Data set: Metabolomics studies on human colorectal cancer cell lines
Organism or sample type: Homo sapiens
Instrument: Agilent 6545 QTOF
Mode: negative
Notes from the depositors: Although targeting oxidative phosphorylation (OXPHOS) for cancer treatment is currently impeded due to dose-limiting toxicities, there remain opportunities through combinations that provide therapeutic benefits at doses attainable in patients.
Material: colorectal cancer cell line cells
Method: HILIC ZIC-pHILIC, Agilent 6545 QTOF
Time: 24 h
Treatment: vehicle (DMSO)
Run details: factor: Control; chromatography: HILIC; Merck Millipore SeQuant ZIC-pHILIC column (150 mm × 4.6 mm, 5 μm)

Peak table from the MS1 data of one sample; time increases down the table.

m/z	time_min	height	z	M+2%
544.994	30.89	3.2e3	-	-
799.136	30.90	3.8e3	-	-
416.113	30.92	3.7e3	-	-
799.164	30.92	2.3e3	-	-
418.100	30.93	5.4e3	-	-
471.968	30.94	4.6e3	-	-
373.105	30.94	2.3e3	-	-
87.018	30.94	2.3e3	-	-
938.005	30.96	3.3e3	-	-
344.040	30.96	3.1e3	-	-
581.960	30.96	3.1e3	-	-
239.158	30.96	2.1e3	-	-
86.011	30.98	5.7e3	-	-
224.021	30.98	2.4e3	-	-
247.452	30.99	4.3e3	-	-
844.948	30.99	3.2e3	-	-
391.093	31.01	2.3e3	-	-
389.078	31.01	2.1e3	-	-
164.984	31.02	1.1e4	-	-
141.924	31.02	2.5e3	-	-
249.993	31.89	3.1e3	-	-
252.016	31.97	2.7e3	-	-
94.981	32.19	3.7e3	-	-
86.000	32.26	3.0e3	-	-
94.992	32.26	2.1e3	-	-
435.083	32.28	1.0e4	-	-
119.036	32.28	8.0e3	-	-
252.015	32.28	7.7e3	-	-
435.105	32.28	6.1e3	-	-
190.014	32.28	5.1e3	-	-
234.022	32.28	4.9e3	-	-
119.050	32.28	4.4e3	-	-
146.024	32.28	4.3e3	-	-
190.031	32.28	3.0e3	-	-
416.088	32.28	2.4e3	-	-
